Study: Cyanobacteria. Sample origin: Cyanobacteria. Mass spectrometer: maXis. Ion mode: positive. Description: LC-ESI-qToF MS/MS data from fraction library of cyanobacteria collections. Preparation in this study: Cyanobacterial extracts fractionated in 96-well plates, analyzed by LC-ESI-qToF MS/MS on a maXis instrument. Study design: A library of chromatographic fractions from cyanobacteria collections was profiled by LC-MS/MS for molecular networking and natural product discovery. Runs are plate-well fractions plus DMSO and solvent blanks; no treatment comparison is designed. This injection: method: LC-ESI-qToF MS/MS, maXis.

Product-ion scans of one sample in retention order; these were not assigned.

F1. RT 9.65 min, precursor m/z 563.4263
563.4267  100 / 226.9522  16 / 561.3307  12 / 561.3992  11 / 311.2155  10 / 205.1371  7 / 283.2643  7 / 429.7719  7 / 523.3785  6 / 246.0285  6 / 430.9115  6 / 560.1353  6 / 229.0865  5 / 561.8842  5 / 241.1210  5 / 463.7639  5 / 325.2189  5 / 268.3036  5 / 413.2974  5 / 294.9402  5 / 363.9357  5 / 408.2353  5 / 428.7658  5 / 425.8736  5 / 529.2959  5 / 169.0860  5 / 184.8807  5 / 537.8651  5 / 288.9128  5 / 312.2120  4 / 441.3225  4 / 150.9761  4 / 320.8621  4 / 381.2910  4 / 275.1959  4 / 375.2179  4

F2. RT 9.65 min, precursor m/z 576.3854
576.3833  100 / 573.8917  13 / 372.8930  12 / 347.0617  12 / 211.0367  10 / 566.3937  10 / 574.3565  10 / 415.2783  10 / 107.0848  10 / 272.0656  10 / 421.2329  10 / 537.9297  10 / 251.1590  10 / 307.1233  9 / 463.0613  9 / 243.9477  9 / 573.8572  9 / 178.0844  9 / 209.1156  9 / 325.2154  9 / 144.0752  8 / 416.2888  8 / 456.3364  8 / 111.0441  8 / 157.0642  8 / 226.9502  8 / 442.8792  8 / 185.0458  8 / 324.8565  8 / 337.2402  8 / 537.4221  8 / 574.4008  8 / 573.4222  5

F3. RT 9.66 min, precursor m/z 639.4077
639.4080  100 / 637.3000  67 / 532.2396  15 / 569.3104  14 / 289.2003  13 / 133.0846  12 / 188.1068  12 / 287.2002  12 / 315.2118  11 / 283.2910  11 / 240.9078  11 / 587.2686  11 / 300.1598  10 / 318.1904  10 / 439.1678  10 / 559.2683  10 / 560.2715  10 / 588.2874  10 / 491.2377  10 / 311.2984  10 / 560.2382  10 / 252.8728  9 / 371.1568  9 / 636.4789  9 / 286.1354  9 / 533.2410  9 / 283.2636  8 / 447.9236  8 / 474.2329  8 / 439.3263  8 / 565.3901  8 / 270.9670  8 / 430.9238  8 / 502.2201  8 / 537.3160  8 / 558.8407  8

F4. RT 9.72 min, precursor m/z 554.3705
554.3691  100 / 551.3499  29 / 552.3616  19 / 543.3797  14 / 288.1827  11 / 161.1208  10 / 551.6277  10 / 226.9520  9 / 197.2224  9 / 342.1115  9 / 385.3826  9 / 479.3437  9 / 303.9370  9 / 452.9461  8 / 483.8948  8 / 247.0818  8 / 254.1390  8 / 399.9104  8 / 416.8577  8 / 552.6404  8 / 159.9961  8 / 463.1944  8 / 543.8708  8 / 283.2242  8 / 417.4512  8 / 483.3608  8 / 488.3530  8 / 520.8231  8 / 551.8909  8 / 259.0966  7 / 352.9186  7 / 363.9203  7 / 402.3019  7 / 437.3432  7 / 508.5356  7 / 269.3153  7

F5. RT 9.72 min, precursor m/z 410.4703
410.4710  100 / 340.8684  9 / 250.1760  8 / 309.1638  8 / 213.0742  8 / 313.2575  8 / 204.0868  7 / 279.2159  7 / 382.9407  7 / 396.3285  7 / 372.1750  7 / 393.3349  7 / 308.2372  6 / 189.0908  6 / 359.2466  6 / 371.1620  5

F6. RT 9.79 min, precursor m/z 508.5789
508.5784  100 / 256.2646  7 / 441.3287  7 / 505.3494  4 / 144.0776  4 / 257.2648  4 / 201.1716  4 / 284.3405  4 / 464.3226  4 / 388.2869  3 / 505.2657  3 / 377.2408  3 / 142.0613  3 / 327.1980  3 / 500.3443  3 / 243.0440  3 / 284.2921  3 / 437.2352  3 / 474.7965  3 / 216.9232  3 / 353.2288  3 / 441.2641  3 / 493.5454  3 / 256.3048  3 / 301.1295  3 / 365.1970  3 / 506.4050  3 / 279.2856  3 / 466.2102  3 / 491.1628  3 / 254.1326  3 / 485.1781  3 / 443.3304  3 / 470.3188  3 / 505.2152  3

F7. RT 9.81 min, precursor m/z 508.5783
508.5750  100 / 437.2342  9 / 256.2994  7 / 284.2887  7 / 421.0078  6 / 441.3258  5 / 187.1360  5 / 127.0406  5 / 460.2940  5 / 492.5465  5 / 481.2532  5 / 166.0920  5 / 242.2934  5 / 210.1152  4 / 287.9626  4 / 487.4289  4 / 314.2369  4 / 312.9963  4 / 298.1663  4 / 442.3474  4 / 506.2819  4 / 256.2553  4 / 130.8553  4 / 499.8584  4 / 177.1161  4 / 469.3561  4 / 171.0609  4 / 241.2722  4 / 285.2940  4 / 463.3233  4 / 236.1678  4 / 333.1806  3 / 506.1252  3

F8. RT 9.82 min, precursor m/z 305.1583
305.1570  100 / 212.2351  11 / 194.0569  10 / 139.9925  9 / 207.9944  9 / 48.0784  8 / 178.9936  8 / 214.2462  7 / 303.1006  7 / 289.1492  6

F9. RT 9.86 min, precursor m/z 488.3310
488.3341  100 / 486.3579  16 / 288.9204  13 / 477.3425  12 / 133.0873  10 / 351.2091  10 / 279.2428  9 / 221.1387  9 / 485.3488  9 / 486.2819  9 / 351.1830  9 / 485.8041  9 / 423.2135  8 / 320.2965  8 / 352.3215  7 / 431.2143  7 / 447.3399  7 / 452.7947  7 / 456.8226  7 / 477.8427  7 / 485.2859  7 / 462.3566  6

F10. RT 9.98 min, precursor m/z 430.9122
226.9507  100 / 429.3169  25 / 158.9611  20 / 429.2822  18 / 429.2415  15 / 428.3732  14 / 199.1021  13 / 311.3193  13 / 429.1663  12 / 395.3264  11 / 228.0754  10 / 143.1093  10 / 357.3513  10 / 177.1109  9 / 261.1217  9 / 271.0717  9 / 356.8023  9 / 171.0793  8 / 336.9331  8 / 344.2643  8 / 163.1531  8 / 393.3542  8 / 286.3205  8 / 297.2017  8 / 352.2792  8 / 387.2716  8 / 271.1570  7 / 320.8584  7 / 411.3938  6 / 428.3212  5

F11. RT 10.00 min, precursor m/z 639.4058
639.4115  100 / 226.9528  19 / 569.3072  18 / 283.2624  17 / 637.3888  13 / 255.2339  12 / 637.4253  11 / 254.1422  10 / 311.3021  8 / 635.5184  8 / 301.1746  8 / 317.0734  8 / 329.2405  8 / 577.4504  8 / 416.8699  7 / 623.3503  7 / 151.1474  7 / 437.1798  7 / 548.3801  7 / 499.8906  7 / 305.1735  7 / 430.9242  7 / 434.9699  7 / 167.1070  7 / 389.2289  7 / 418.2404  7 / 607.4138  7 / 439.1556  6 / 237.1051  6 / 498.2056  6 / 570.3180  6 / 620.5857  6 / 109.0649  6 / 158.9631  6 / 355.3868  6 / 548.1890  6

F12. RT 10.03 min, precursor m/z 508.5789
508.5768  100 / 465.3358  11 / 270.3154  7 / 506.5453  5 / 467.3489  5 / 306.8953  4 / 256.2617  4 / 259.1252  3 / 188.1051  3 / 483.3736  3 / 169.9541  3 / 437.2387  3 / 280.9110  3 / 306.2798  3 / 420.8205  3 / 226.9588  3 / 242.2813  3 / 284.2990  3 / 471.3248  3 / 256.3009  3 / 471.0951  3 / 442.2428  3 / 497.7211  3 / 506.8379  3 / 172.8619  3 / 257.3070  3 / 282.3069  3 / 469.4601  3 / 215.0849  3 / 441.3354  3 / 417.2273  2 / 440.2528  2 / 461.3712  2 / 313.1516  2 / 339.1690  2

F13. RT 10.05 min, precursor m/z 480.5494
480.5510  100 / 441.2812  4 / 232.1330  4 / 256.2962  4 / 175.1538  4 / 326.1780  4 / 441.3168  4 / 478.2852  4 / 284.3170  4 / 308.2300  4 / 223.0898  4 / 419.2584  4 / 462.2823  4 / 417.1258  3 / 457.3149  3 / 398.3278  3 / 478.3741  3 / 265.9584  3 / 169.1896  3 / 411.2205  3 / 420.4614  3 / 177.1084  3 / 229.1017  3 / 270.3155  3 / 473.8907  3 / 477.3061  2

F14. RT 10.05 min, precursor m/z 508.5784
508.5800  100 / 256.2621  6 / 471.0917  5 / 226.9483  5 / 506.1304  4 / 95.0474  4 / 210.1126  4 / 268.3036  4 / 227.9464  4 / 244.0410  4 / 257.2769  4 / 381.1823  4 / 188.1044  4 / 296.3413  4 / 419.2258  4 / 427.2013  4 / 471.1219  4 / 111.0378  4 / 284.3042  4 / 471.8220  3 / 474.8139  3 / 325.2657  3 / 467.3528  3 / 262.9065  3 / 421.2258  3 / 251.1275  3 / 190.8632  3 / 191.1048  3 / 216.9173  3 / 501.0212  3 / 92.9443  3 / 285.2978  3 / 305.1281  3

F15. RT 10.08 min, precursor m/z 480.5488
480.5496  100 / 413.2628  8 / 270.3156  6 / 228.2667  5 / 463.3700  5 / 411.7455  4 / 477.3090  4 / 478.3551  4 / 128.9548  4 / 226.2459  4 / 441.3028  4 / 443.3445  4 / 436.9812  3 / 371.2886  3 / 171.0118  3 / 184.8889  3 / 291.2314  3 / 319.1037  3 / 477.4936  3 / 261.1573  3

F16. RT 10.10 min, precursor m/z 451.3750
451.3759  100 / 413.2602  13 / 413.3431  4 / 449.1917  4 / 301.1573  3 / 381.3042  3 / 384.1960  3 / 406.0029  3 / 304.9580  3 / 351.7043  3 / 427.3250  3 / 333.1632  3 / 159.1138  3 / 185.1326  3 / 317.1868  3 / 405.1292  3 / 329.8187  2 / 418.3993  2 / 419.2546  2 / 141.1213  2 / 226.9500  2 / 357.8109  2 / 340.9456  2 / 435.3976  2 / 435.3686  2 / 224.0511  2 / 449.2731  2 / 414.2669  2 / 449.3392  1

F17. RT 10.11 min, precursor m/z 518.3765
451.3761  100 / 473.3170  71 / 305.1295  52 / 361.1884  50 / 452.3772  44 / 474.3282  42 / 417.2613  33 / 119.1262  24 / 381.0854  23 / 158.9636  22 / 226.9491  22 / 453.3996  22 / 243.9417  21 / 385.8987  21 / 516.3702  19 / 175.9635  19 / 395.2279  19 / 418.2690  19 / 266.2800  18 / 516.2773  18 / 514.4163  17 / 314.9895  17 / 349.1861  17 / 377.1715  17 / 450.4000  17 / 208.0264  16 / 336.0355  16 / 180.1755  16 / 242.9232  16 / 362.9113  16 / 439.2641  16 / 488.3355  16 / 306.1314  15 / 312.8280  15 / 332.1468  15 / 385.1829  15

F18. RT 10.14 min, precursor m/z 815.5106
815.5123  100 / 456.3199  12 / 812.5485  12 / 352.9038  12 / 226.9498  10 / 413.2696  10 / 172.1198  10 / 518.4189  10 / 310.9196  10 / 343.1394  10 / 390.9547  10 / 475.0225  10 / 625.9172  10 / 150.9958  9 / 634.8215  9 / 437.2144  9 / 811.5504  9 / 424.4870  9 / 556.8812  9 / 158.9617  9 / 254.1994  9 / 543.0013  9 / 310.9758  9 / 388.8522  9 / 480.5517  9 / 708.4575  9 / 252.8780  8 / 305.2466  8 / 350.1947  8 / 404.9090  8 / 527.3798  8 / 813.6796  8 / 446.0895  8 / 288.9198  8 / 544.9229  8 / 578.6086  8

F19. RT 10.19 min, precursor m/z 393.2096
393.2090  100 / 149.0257  11 / 333.2726  7 / 311.1446  6 / 240.1799  5 / 158.9810  4 / 231.2187  4 / 226.9502  4 / 205.2317  4 / 167.0301  4 / 227.2053  4 / 259.9467  4 / 229.0931  4 / 293.2256  4 / 339.3018  4 / 390.1842  4 / 332.3141  4 / 347.3666  3 / 375.3460  3 / 391.1842  3 / 138.1348  3 / 287.1402  3 / 319.1362  3

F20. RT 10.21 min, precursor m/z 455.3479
455.3471  100 / 453.2073  17 / 419.7563  11 / 419.2691  11 / 422.8241  9 / 413.2800  9 / 452.2946  8 / 355.2184  8 / 453.2480  8 / 345.1592  8 / 347.1736  8 / 452.5316  7 / 453.3406  7 / 320.8734  7 / 453.3067  7 / 231.0582  7 / 320.8484  7 / 357.2731  7 / 243.0847  7 / 413.3588  7 / 253.9807  7 / 371.8260  6 / 385.1841  6 / 184.8891  6

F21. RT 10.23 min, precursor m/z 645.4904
645.4888  100 / 642.4011  16 / 642.9561  15 / 269.1523  10 / 463.9062  10 / 444.0283  9 / 335.1862  9 / 159.9761  9 / 213.0686  9 / 345.1703  9 / 331.8787  9 / 474.1123  9 / 643.4350  9 / 443.8648  8 / 247.1259  8 / 372.9782  8 / 442.8697  8 / 181.0797  8 / 251.0837  8 / 461.2651  8 / 627.4969  8 / 284.2705  8 / 355.2821  8 / 457.7626  8 / 641.4239  8 / 158.0187  7 / 221.1118  7 / 331.1793  7 / 539.2469  7 / 544.4031  7 / 597.4348  7 / 642.3475  7 / 220.9372  7 / 242.8459  7 / 424.8974  7 / 472.1124  7

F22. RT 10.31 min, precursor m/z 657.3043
657.3007  100 / 226.9479  10 / 655.4247  9 / 585.3070  8 / 524.8281  7 / 654.4450  6 / 257.1040  6 / 521.8852  6 / 262.8899  6 / 430.9065  6 / 654.3966  6 / 252.8788  5 / 387.8980  5 / 516.2130  5 / 548.2901  5 / 642.2727  5 / 335.1122  5 / 587.8398  5 / 191.0879  5 / 539.2411  5 / 320.8670  5 / 473.3266  5 / 199.0512  5 / 401.9297  5 / 150.1260  5 / 301.1393  5 / 531.3619  5 / 628.4024  5 / 655.3641  4 / 181.9559  4 / 393.2116  4 / 459.2866  4 / 639.4966  4 / 155.0327  4 / 503.3706  4 / 456.8331  4

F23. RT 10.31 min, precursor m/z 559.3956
559.3931  100 / 557.4386  58 / 305.1732  23 / 351.1515  15 / 557.3058  14 / 207.1007  12 / 245.1049  11 / 294.2067  11 / 314.9745  10 / 464.5220  10 / 217.0869  10 / 495.2147  9 / 432.8587  9 / 162.9444  9 / 278.1886  9 / 306.1730  9 / 516.5114  9 / 216.9163  9 / 221.1879  8 / 459.9522  8 / 548.8961  8 / 434.8069  8 / 479.3599  8 / 226.9494  8 / 355.1876  8 / 158.9627  8 / 323.1758  8 / 377.1357  8 / 423.3179  8 / 556.4532  8 / 274.0449  7 / 281.1641  7 / 382.7646  7 / 422.8840  7 / 494.1391  7 / 556.3630  7

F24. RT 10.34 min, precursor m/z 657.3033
657.3005  100 / 524.8331  11 / 150.1373  8 / 539.2466  7 / 281.1182  6 / 461.2221  6 / 654.8950  6 / 252.8778  6 / 136.1095  6 / 477.0981  6 / 135.1059  6 / 315.1980  6 / 543.3723  6 / 585.3013  6 / 242.1577  5 / 271.0787  5 / 409.3463  5 / 588.9180  5 / 257.2228  5 / 385.9300  5 / 620.8884  5 / 335.1569  5 / 425.1392  5 / 540.9024  5 / 158.9712  5 / 219.1303  5 / 337.1784  5 / 483.2058  5 / 557.2428  5 / 227.9586  5 / 145.0996  5 / 175.9583  5 / 253.8790  5 / 480.5473  5 / 615.8651  5 / 620.4124  5

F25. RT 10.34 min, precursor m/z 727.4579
727.4587  100 / 430.9160  13 / 226.9479  12 / 362.9227  10 / 161.0931  10 / 725.5208  10 / 184.8836  10 / 446.1316  9 / 585.3253  9 / 660.8624  8 / 702.8957  8 / 524.8218  8 / 237.1665  8 / 248.9688  8 / 589.3576  8 / 597.8237  8 / 305.1771  8 / 322.8691  8 / 424.9053  8 / 158.9632  7 / 254.8821  7 / 626.4058  7 / 724.5134  7 / 318.8763  7 / 455.8991  7 / 549.1588  7 / 657.3646  7 / 577.2833  7 / 612.9940  7 / 197.9806  7 / 561.3282  7 / 595.4514  7 / 687.4528  7 / 484.3679  7 / 566.8918  7 / 610.3262  7

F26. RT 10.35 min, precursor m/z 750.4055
709.3791  100 / 710.3823  55 / 711.3771  26 / 226.9535  21 / 712.3782  20 / 746.8505  17 / 713.3887  15 / 747.8656  13 / 694.3521  11 / 693.3448  11 / 276.1021  10 / 456.8430  9 / 615.8700  9 / 650.0198  9 / 684.4557  9 / 333.0833  9 / 243.9479  8 / 362.9265  8 / 710.4995  8 / 471.2001  8 / 565.7456  8 / 301.1297  8 / 338.1329  8 / 567.3231  8 / 363.9243  7 / 518.9130  7 / 711.0078  7 / 305.1714  7 / 375.2337  7 / 499.3747  7 / 491.3220  7 / 535.4268  7 / 546.8433  7 / 727.3876  7 / 266.1956  6 / 344.1281  6

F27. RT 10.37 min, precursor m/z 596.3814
596.3814  100 / 525.2884  77 / 495.3497  53 / 559.3174  50 / 173.1582  46 / 211.0864  46 / 256.9647  45 / 531.0065  44 / 392.8818  42 / 263.1266  41 / 354.7911  39 / 558.1413  39 / 575.5543  37 / 593.5015  37 / 159.9612  35 / 227.2053  35 / 430.8959  35 / 527.3439  33 / 137.0962  32 / 461.0945  32 / 473.2464  32 / 594.6457  32 / 320.8669  32 / 378.1661  32 / 529.3293  32 / 593.2651  32 / 461.0262  31 / 510.2771  31 / 575.2775  31 / 349.1829  30 / 275.8909  29 / 186.9268  28 / 362.9345  28 / 468.8621  28 / 509.2839  24

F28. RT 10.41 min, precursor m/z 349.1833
349.1827  100 / 347.1257  13 / 332.2669  8 / 262.1589  7 / 211.0458  6 / 347.1600  6 / 204.1610  5

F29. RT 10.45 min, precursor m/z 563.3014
563.3010  100 / 226.9503  11 / 461.2320  8 / 535.3029  8 / 362.9265  6 / 535.2709  5 / 448.2162  5 / 435.2518  5 / 507.2714  5 / 447.2169  5 / 561.4010  4 / 536.2900  4 / 463.2350  3 / 537.2700  3 / 430.9060  3 / 436.2529  3 / 158.9622  3 / 420.2407  3 / 561.2771  3 / 498.9055  2 / 534.2559  2 / 561.3283  2 / 294.9421  2 / 434.2382  2 / 363.9315  2 / 239.1596  2 / 441.2975  2 / 515.3222  2 / 330.2269  2 / 517.2549  2 / 450.2391  2 / 506.2230  2 / 537.3079  2 / 543.4182  2 / 449.2644  2 / 554.3568  2

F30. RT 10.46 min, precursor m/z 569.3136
569.3126  100 / 226.9509  40 / 362.9240  32 / 430.9139  31 / 158.9618  19 / 332.8615  12 / 384.1956  12 / 295.9439  11 / 300.9883  11 / 298.8613  10 / 272.1970  10 / 457.8810  10 / 371.1810  10 / 138.0994  10 / 294.9405  10 / 346.8987  9 / 293.2863  9 / 432.9310  9 / 306.9048  8 / 230.0877  8 / 566.3091  8 / 567.3295  8 / 195.1928  8 / 292.1728  8 / 313.1693  8 / 469.4128  8 / 296.3275  7 / 552.5074  7 / 567.2609  7 / 566.4355  7 / 567.6104  6 / 431.8977  6 / 498.8851  6 / 530.5297  5

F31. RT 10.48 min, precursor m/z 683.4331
683.4358  100 / 226.9471  14 / 158.9658  14 / 613.3422  14 / 614.3354  10 / 343.1913  9 / 327.1497  9 / 544.3892  9 / 614.3848  9 / 267.0472  8 / 277.1483  8 / 283.2632  8 / 135.0297  8 / 343.1244  7 / 439.2061  7 / 615.2512  7 / 618.2930  7 / 392.3847  7 / 152.9046  7 / 298.8756  7 / 359.2018  7 / 266.9009  7 / 320.1786  7 / 484.9817  7 / 636.3234  7 / 681.3627  7 / 129.9834  6 / 340.3582  6 / 634.8972  6 / 266.2802  6 / 544.4449  6 / 597.3474  6 / 411.0638  6 / 495.5665  6 / 173.0784  6 / 325.1442  6

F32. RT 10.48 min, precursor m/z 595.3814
595.3798  100 / 593.2778  78 / 503.2401  30 / 254.2822  17 / 406.2199  17 / 504.2390  16 / 173.0759  15 / 549.2838  14 / 593.4371  12 / 189.0527  11 / 593.3704  11 / 226.9592  11 / 326.2109  10 / 453.2238  10 / 576.6097  10 / 164.9480  10 / 422.2489  10 / 424.2208  10 / 560.4378  10 / 459.9283  10 / 159.0110  10 / 235.1298  9 / 371.1706  9 / 197.9780  9 / 433.2620  9 / 456.8489  9 / 536.3440  9 / 156.0759  9 / 339.1000  9 / 449.2312  9 / 516.3460  9 / 526.2930  9 / 592.1540  9 / 592.6432  9 / 163.0950  9 / 193.0884  9

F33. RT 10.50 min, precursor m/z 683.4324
683.4313  100 / 613.3319  21 / 681.3835  16 / 340.3597  15 / 266.1629  10 / 331.1825  10 / 455.3381  10 / 557.2988  9 / 244.9591  9 / 681.5737  8 / 439.2014  8 / 437.2099  8 / 311.2880  8 / 617.3572  8 / 355.0678  8 / 525.7901  8 / 268.9659  7 / 408.9515  7 / 585.4839  7 / 276.0490  7 / 320.8658  7 / 134.9995  7 / 190.9206  7 / 283.2610  7 / 341.3602  7 / 571.8254  7 / 284.2936  7 / 614.3470  7 / 616.2648  7 / 626.3301  7 / 226.9549  6 / 484.1005  6 / 650.4000  6 / 158.9681  6 / 229.1469  6 / 308.8873  6

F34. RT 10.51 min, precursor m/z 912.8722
494.5635  100 / 495.5692  44 / 496.5749  18 / 226.9503  13 / 909.6495  8 / 405.3293  6 / 387.0213  5 / 158.9681  5 / 495.3117  5 / 300.9581  4 / 193.0605  4 / 205.1002  4 / 411.8302  4 / 442.8668  4 / 299.0472  4 / 494.4765  4 / 679.1442  4

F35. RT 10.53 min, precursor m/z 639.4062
639.4073  100 / 283.2624  21 / 226.9492  20 / 637.4464  10 / 430.9096  10 / 393.1727  10 / 275.0808  9 / 569.3157  9 / 130.1575  8 / 155.0702  8 / 227.9570  8 / 311.3123  8 / 471.4198  7 / 637.3705  7 / 230.1148  7 / 305.1697  7 / 571.3237  7 / 107.0724  6 / 216.9322  6 / 577.4355  6 / 255.2282  6 / 617.4062  6 / 217.0785  6 / 372.8853  6 / 635.4175  6 / 637.4086  6 / 363.2445  6 / 445.2739  6 / 504.9309  6 / 501.3774  5 / 117.0973  5 / 199.0896  5 / 231.0910  5 / 404.9124  5 / 423.3432  5 / 574.7557  5

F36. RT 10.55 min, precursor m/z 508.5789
508.5767  100 / 441.2943  12 / 442.2957  9 / 506.5488  5 / 284.2874  5 / 437.2352  4 / 94.0779  4 / 306.9017  4 / 285.2924  4 / 226.9501  4 / 302.9941  4 / 173.0794  3 / 286.2334  3 / 284.3341  3 / 433.3736  3 / 475.8210  3 / 505.2930  3 / 155.0679  3 / 178.0580  3 / 254.2865  3 / 303.9094  3 / 505.3445  3 / 237.1083  3 / 301.1470  3 / 372.1559  3 / 415.3599  3 / 440.1114  3 / 469.3345  3 / 471.1117  3 / 261.8945  3 / 141.1615  3 / 166.0822  3 / 340.3590  3 / 477.3939  3 / 352.1826  3 / 439.2392  3

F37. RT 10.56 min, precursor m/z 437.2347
437.2360  100 / 320.8649  15 / 434.2768  12 / 168.0165  10 / 434.7502  10 / 337.1456  10 / 360.7572  10 / 356.2128  9 / 389.1898  9 / 434.3685  9 / 259.1127  9 / 435.2905  9 / 160.0465  8 / 232.9861  8 / 315.1238  8 / 331.1791  7 / 367.7080  7 / 398.9758  7 / 272.1578  7 / 416.3461  7 / 184.8868  7 / 435.2234  5 / 371.1649  5

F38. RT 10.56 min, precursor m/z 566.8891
362.9262  100 / 226.9495  66 / 430.9118  42 / 158.9645  37 / 363.9269  23 / 563.2928  22 / 531.8408  21 / 564.6187  20 / 564.3046  20 / 292.9629  19 / 431.9150  18 / 317.1582  18 / 253.1313  17 / 565.3745  17 / 426.7288  16 / 149.1429  16 / 362.7635  16 / 427.2840  16 / 306.8900  15 / 565.3262  15 / 323.3378  15 / 494.5698  15 / 497.3577  15 / 300.3084  14 / 442.2935  14 / 136.1141  14 / 548.6116  14 / 227.9543  14 / 269.2958  14 / 432.9179  14 / 441.2101  14 / 296.9311  13 / 343.2095  13 / 421.2702  13 / 434.3519  13 / 536.3068  13

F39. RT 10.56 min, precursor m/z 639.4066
639.4061  100 / 283.2591  26 / 226.9485  25 / 569.3157  25 / 362.9379  13 / 637.4788  12 / 109.0649  12 / 267.1284  12 / 543.4048  12 / 136.1112  10 / 498.9257  10 / 637.5724  10 / 441.2957  10 / 359.1412  10 / 312.2968  9 / 624.8671  9 / 304.9824  9 / 255.2373  9 / 269.3024  9 / 431.9194  9 / 623.0491  9 / 150.1289  8 / 310.3058  8 / 439.1349  8 / 551.8112  8 / 265.9551  8 / 322.2794  8 / 261.1253  8 / 266.2800  8 / 582.7762  8 / 624.5536  8 / 352.8365  7 / 440.1615  7 / 469.3615  7 / 624.5039  7 / 311.2900  7

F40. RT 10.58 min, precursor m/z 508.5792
508.5817  100 / 441.2956  22 / 256.2620  11 / 284.2975  10 / 442.3032  9 / 354.3713  7 / 158.9634  6 / 471.0991  6 / 286.2674  5 / 506.5671  5 / 492.5410  4 / 506.5211  4 / 216.9266  4 / 374.2171  4 / 306.8988  4 / 251.1627  4 / 391.2661  4 / 487.8262  3 / 371.1651  3 / 183.1129  3 / 229.1018  3 / 239.1047  3 / 313.3250  3 / 197.9641  3 / 226.9533  3 / 200.1092  3 / 505.3280  3 / 327.2075  3 / 469.3600  3 / 454.5112  3 / 505.5720  3 / 285.2951  3 / 304.1076  3 / 312.3253  3 / 403.7929  3 / 423.2173  3
